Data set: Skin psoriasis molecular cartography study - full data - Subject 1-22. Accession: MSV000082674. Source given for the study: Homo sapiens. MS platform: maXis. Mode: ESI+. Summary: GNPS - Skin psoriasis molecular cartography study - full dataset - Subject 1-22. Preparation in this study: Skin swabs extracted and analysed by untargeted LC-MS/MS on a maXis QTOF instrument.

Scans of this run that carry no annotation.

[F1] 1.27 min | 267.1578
87.042:8 127.114:8 133.044:9 143.110:9 153.046:9 173.098:9 185.113:13 249.146:17 251.185:18 267.156:100

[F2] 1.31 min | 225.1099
101.055:8 114.089:8 151.113:7 158.089:11 167.107:13 199.112:7 207.101:11 209.062:14 209.147:13 225.110:100

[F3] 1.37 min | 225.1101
114.091:13 119.084:5 134.031:6 143.109:7 149.094:6 167.069:5 177.089:6 207.151:7 209.151:6 225.110:100

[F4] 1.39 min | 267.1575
115.080:7 120.091:6 152.077:7 171.118:6 195.116:7 230.110:7 231.124:7 249.149:11 251.183:13 267.157:100

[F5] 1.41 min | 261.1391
132.104:80 143.106:71 180.088:47 195.101:40 195.134:55 209.152:98 217.075:42 243.048:78 244.116:100 245.096:44

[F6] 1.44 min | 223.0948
107.088:8 143.107:8 153.095:9 189.132:8 204.073:8 205.054:7 205.118:10 207.140:11 220.059:10 223.095:100

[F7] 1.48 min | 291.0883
117.088:6 123.043:35 123.094:7 132.066:10 139.038:100 143.112:7 160.060:26 165.055:32 189.052:7 273.179:7

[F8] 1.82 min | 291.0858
123.044:59 139.041:86 147.042:23 161.057:26 165.055:30 182.081:13 207.061:18 273.073:27 275.251:14 291.082:100

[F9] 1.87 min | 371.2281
89.059:83 107.071:80 120.065:79 134.086:80 136.120:75 163.061:88 238.080:93 239.149:100 329.196:93 352.181:72

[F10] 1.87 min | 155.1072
74.952:15 99.043:34 113.003:18 113.062:15 113.099:15 116.003:15 118.941:16 136.952:19 146.038:22 155.110:100

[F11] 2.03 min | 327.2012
89.061:27 117.094:38 175.133:23 177.111:37 204.945:15 223.096:14 280.166:57 309.228:51 310.234:27 327.205:100

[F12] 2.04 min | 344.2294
89.060:10 123.044:3 133.086:18 134.087:4 153.056:4 163.075:15 177.110:5 185.080:25 327.201:100 328.203:13

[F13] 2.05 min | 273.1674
99.081:5 153.051:5 175.111:6 219.097:5 226.154:5 237.109:6 239.125:7 256.157:10 257.248:5 273.168:100

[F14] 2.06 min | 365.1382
97.066:8 129.104:8 157.121:13 175.129:10 185.080:15 223.096:13 277.099:13 321.119:27 349.256:12 365.136:100

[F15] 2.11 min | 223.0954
104.068:11 105.073:9 109.060:9 121.121:9 159.073:15 165.087:8 207.102:9 207.135:12 215.092:13 223.093:100

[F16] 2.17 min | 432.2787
89.063:7 133.086:37 177.113:7 181.058:6 187.093:6 233.082:7 251.122:9 415.253:100 416.260:16 432.280:69

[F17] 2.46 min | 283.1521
164.083:2 183.100:4 247.132:5 249.148:4 265.102:3 265.141:16 267.159:10 277.036:3 281.135:13 283.151:100

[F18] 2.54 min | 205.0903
143.108:8 148.019:7 149.099:9 161.065:28 169.084:12 171.099:10 183.078:26 187.095:18 188.100:11 205.090:100

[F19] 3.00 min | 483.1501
137.059:3 181.049:100 182.052:10 199.060:5 231.065:8 267.156:29 268.161:4 325.091:5 343.106:10 481.260:5

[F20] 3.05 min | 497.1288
181.049:100 182.053:12 199.060:10 253.140:5 267.157:30 268.161:4 283.116:3 325.091:11 343.102:18 495.279:7

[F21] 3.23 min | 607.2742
167.070:26 205.087:83 217.085:20 235.095:25 265.108:100 307.152:63 395.206:19 401.159:47 604.203:40 605.210:26

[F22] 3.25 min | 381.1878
89.059:39 133.086:36 177.114:21 221.138:12 248.141:100 249.138:19 327.200:12 379.168:24 379.206:34 381.188:97

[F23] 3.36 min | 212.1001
105.034:30 106.037:3 149.060:100 150.064:11

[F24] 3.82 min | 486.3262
103.076:20 133.082:10 147.100:15 279.163:12 431.239:11 435.285:10 440.239:18 441.242:10 451.247:11 486.329:100

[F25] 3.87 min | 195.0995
117.071:13 133.098:15 134.070:14 134.116:12 136.113:13 138.066:14 159.117:20 178.097:13 179.069:15 195.097:100

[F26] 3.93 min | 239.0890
99.047:5 116.081:4 120.060:4 127.078:5 163.079:8 175.101:5 188.061:4 193.091:7 223.131:6 239.089:100

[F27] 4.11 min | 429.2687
103.074:25 133.083:44 143.106:27 147.100:22 153.091:18 177.112:17 393.239:23 413.262:16 427.268:44 429.273:100

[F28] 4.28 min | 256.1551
105.035:11 117.090:20 123.043:6 163.076:100 164.080:6 212.202:5 221.157:6 239.127:32 239.156:7 240.130:16

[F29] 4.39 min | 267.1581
93.071:5 107.081:5 117.090:5 209.120:7 221.152:6 223.133:4 249.145:7 251.159:10 251.189:5 267.157:100

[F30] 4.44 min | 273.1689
111.043:7 155.073:4 157.085:6 159.104:4 177.110:5 211.133:14 227.123:4 231.092:5 245.143:8 273.167:100

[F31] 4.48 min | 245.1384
171.100:9 181.158:13 189.110:25 206.199:10 209.130:10 209.153:10 217.075:10 226.225:16 227.064:11 245.136:100

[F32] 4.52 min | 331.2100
125.099:6 149.060:98 150.060:9 159.115:9 189.116:12 277.179:8 277.213:10 295.221:6 311.222:5 331.209:100

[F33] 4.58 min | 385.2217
125.096:92 141.092:93 193.122:93 195.132:85 213.113:77 333.216:86 349.185:79 367.268:100 383.110:78 383.219:96

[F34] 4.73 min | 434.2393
155.071:12 173.082:21 217.105:14 227.127:9 229.148:7 345.153:11 399.240:9 417.211:100 418.213:19 434.243:23

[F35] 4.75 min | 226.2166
85.067:8 93.075:6 124.046:7 133.100:8 166.052:7 179.088:6 191.179:9 209.153:22 211.094:11 226.216:100

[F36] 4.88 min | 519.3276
189.108:10 217.148:10 227.128:12 483.301:13 501.309:11 503.335:10 516.285:8 517.272:21 517.311:28 519.326:100

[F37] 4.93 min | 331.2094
125.096:8 139.111:9 149.059:99 150.061:11 189.113:36 277.217:9 295.230:6 297.208:10 313.208:6 331.208:100

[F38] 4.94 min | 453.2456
133.087:4 145.100:4 211.090:7 227.127:9 239.088:5 416.302:4 451.234:10 451.269:13 451.305:18 453.246:100

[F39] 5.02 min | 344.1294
155.069:20 163.074:20 226.217:49 236.077:13 240.232:100 241.231:12 251.078:29 273.068:23 322.116:12 344.129:88

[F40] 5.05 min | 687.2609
143.102:8 189.111:9 226.217:8 280.260:7 316.284:8 435.231:7 453.249:7 497.246:8 685.344:54 687.263:100

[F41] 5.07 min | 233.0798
91.056:9 111.048:10 117.068:10 118.038:9 173.081:25 187.136:12 215.137:9 217.107:69 217.147:16 233.079:100

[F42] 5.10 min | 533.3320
125.097:31 184.073:82 189.114:36 245.136:37 345.228:23 355.216:40 373.221:100 387.238:61 515.315:57 531.297:38

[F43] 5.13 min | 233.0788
97.063:9 101.057:9 155.065:8 173.077:16 173.115:10 181.048:10 215.161:9 217.108:73 218.109:17 233.079:100

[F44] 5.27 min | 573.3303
111.081:15 143.104:16 227.128:62 245.141:33 369.227:21 537.336:20 555.312:40 557.317:17 570.337:100 571.334:64

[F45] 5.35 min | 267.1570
95.087:17 105.040:5 123.110:7 125.096:20 129.143:5 139.023:6 231.131:10 249.153:15 251.202:11 267.156:100

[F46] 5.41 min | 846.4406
119.086:41 120.090:7 135.081:9 281.138:16 282.142:5 415.211:100 416.214:31 432.237:41 433.243:11 437.191:23

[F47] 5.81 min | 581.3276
125.094:8 265.139:8 267.154:24 337.102:26 369.232:9 399.233:7 409.214:11 503.356:20 579.342:35 581.328:100

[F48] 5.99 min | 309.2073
117.093:4 193.122:100 194.126:20 275.198:5 291.195:20 292.208:4 292.221:5 293.208:5 307.186:6 309.207:8

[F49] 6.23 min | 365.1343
89.061:6 133.086:6 156.062:4 163.113:4 171.071:4 247.139:4 310.288:4 349.259:8 363.236:6 365.134:100

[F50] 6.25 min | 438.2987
266.283:48 267.286:14 284.294:15 293.210:13 341.265:17 364.265:10 375.202:9 421.226:16 421.350:10 438.297:100

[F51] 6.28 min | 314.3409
123.115:1 145.067:2 149.061:18 268.296:2 270.317:1 278.227:2 279.233:2 295.218:1 312.677:1 314.341:100

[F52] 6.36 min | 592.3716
89.062:6 133.086:18 327.198:6 365.138:13 495.387:43 496.390:9 512.414:100 513.418:28 577.137:11 589.304:7

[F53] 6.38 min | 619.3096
89.059:2 227.201:1 309.130:1 365.133:2 499.359:12 500.364:2 539.352:3 539.411:3 617.385:2 619.310:100

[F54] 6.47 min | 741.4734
177.113:24 227.126:20 227.203:29 483.368:72 484.370:25 644.499:100 645.501:33 649.452:22 663.464:50 739.444:28

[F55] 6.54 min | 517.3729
85.104:6 177.113:5 227.127:16 227.209:6 245.139:12 481.351:14 482.359:7 515.306:6 515.372:19 517.374:100

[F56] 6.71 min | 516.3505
189.116:26 227.127:76 241.146:24 245.136:48 311.267:31 373.187:27 421.363:23 481.351:38 499.321:32 516.356:100

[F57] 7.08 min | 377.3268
89.058:12 113.132:17 133.084:25 139.110:12 177.114:31 195.122:100 295.253:12 375.214:14 375.294:17 377.329:63

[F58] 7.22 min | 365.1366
175.135:10 237.191:7 251.051:7 252.052:7 319.158:6 347.315:6 349.250:16 363.183:9 363.248:8 365.136:100

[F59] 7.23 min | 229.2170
83.084:14 105.034:6 107.084:9 111.045:9 123.118:9 125.097:7 195.105:9 211.093:6 213.143:13 229.215:100

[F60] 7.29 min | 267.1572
115.072:6 120.091:7 151.076:8 153.092:7 179.111:8 193.083:6 248.139:7 249.145:20 251.132:6 267.156:100

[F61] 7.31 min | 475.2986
251.047:100 252.050:16 307.107:57 308.110:18 363.171:87 364.174:18 419.234:58 420.235:15 457.333:8 475.298:46

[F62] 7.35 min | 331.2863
75.068:4 95.084:14 149.060:100 150.065:14 239.235:29 295.189:7 295.266:5 312.297:6 313.272:58 314.281:11

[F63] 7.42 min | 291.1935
107.068:16 135.083:9 161.059:100 162.065:19 179.070:28 180.074:17 207.139:9 227.113:12 233.078:18 275.281:12

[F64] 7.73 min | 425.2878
127.114:4 157.123:3 175.134:5 180.991:3 184.136:3 283.258:2 324.332:2 409.276:2 423.306:24 425.287:100

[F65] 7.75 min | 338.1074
101.059:100 131.066:67 137.096:67 199.101:60 237.144:63 237.180:64 249.116:69 291.209:81 319.266:65 319.348:71

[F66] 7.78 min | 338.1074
113.060:9 135.118:8 145.105:9 209.083:8 209.156:9 215.055:10 233.126:10 244.112:9 250.201:9 338.108:100

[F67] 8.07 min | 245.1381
97.103:14 101.062:6 107.084:6 111.079:6 125.098:40 126.097:6 189.111:7 191.139:8 235.149:5 245.142:100

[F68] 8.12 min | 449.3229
109.102:2 135.153:1 149.126:1 163.069:1 187.119:1 212.156:1 251.131:1 381.293:2 447.299:13 449.324:100

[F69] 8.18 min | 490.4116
195.097:8 217.143:13 239.235:20 313.272:43 314.274:9 331.282:11 455.374:100 456.378:32 487.326:27 488.330:17

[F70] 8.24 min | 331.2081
83.050:2 99.062:2 135.088:2 149.060:35 157.130:3 216.914:2 279.198:3 314.292:2 329.191:10 331.210:100

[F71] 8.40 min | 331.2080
99.078:3 105.073:3 149.059:37 150.064:4 170.196:3 178.905:2 215.185:3 295.195:8 329.187:7 331.210:100

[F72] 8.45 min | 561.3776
195.137:2 234.125:2 249.109:8 250.117:1 263.160:5 319.227:1 353.299:1 559.397:7 559.511:4 561.376:100

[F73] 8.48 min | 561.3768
209.115:3 249.109:10 263.161:15 264.165:3 305.140:6 307.189:4 446.295:3 559.399:18 559.517:11 561.378:100

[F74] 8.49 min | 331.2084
105.030:3 111.081:3 149.061:41 150.066:3 199.025:3 240.270:3 315.120:3 329.198:4 329.233:3 331.207:100

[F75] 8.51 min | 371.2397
267.270:7 281.084:4 329.191:4 329.251:5 353.260:4 355.257:4 369.274:4 369.323:6 369.422:15 371.240:100

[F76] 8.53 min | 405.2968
121.103:5 151.100:6 151.150:6 177.167:6 195.014:6 266.258:6 307.156:6 315.276:5 337.118:5 405.294:100

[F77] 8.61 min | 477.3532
95.051:5 133.085:6 165.091:6 193.120:4 207.103:5 233.082:5 339.304:4 475.338:39 475.380:6 477.353:100

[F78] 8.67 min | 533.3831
117.087:4 149.061:3 282.277:5 313.269:4 339.297:3 340.286:5 379.277:5 497.389:4 531.370:8 533.381:100

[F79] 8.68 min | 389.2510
107.966:3 142.092:3 149.023:4 167.034:3 191.034:3 207.104:3 311.281:3 387.229:17 387.286:3 389.254:100

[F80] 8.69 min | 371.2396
187.144:2 302.218:2 329.195:5 331.196:3 352.363:3 354.357:2 369.218:4 369.313:4 369.425:5 371.239:100

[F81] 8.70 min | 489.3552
195.138:2 213.143:1 233.114:34 234.119:5 235.128:3 251.120:4 445.273:2 487.326:12 487.384:1 489.354:100

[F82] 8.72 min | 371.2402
97.102:4 103.066:4 129.057:5 200.951:3 305.167:3 329.198:9 330.190:5 369.390:4 369.426:10 371.242:100
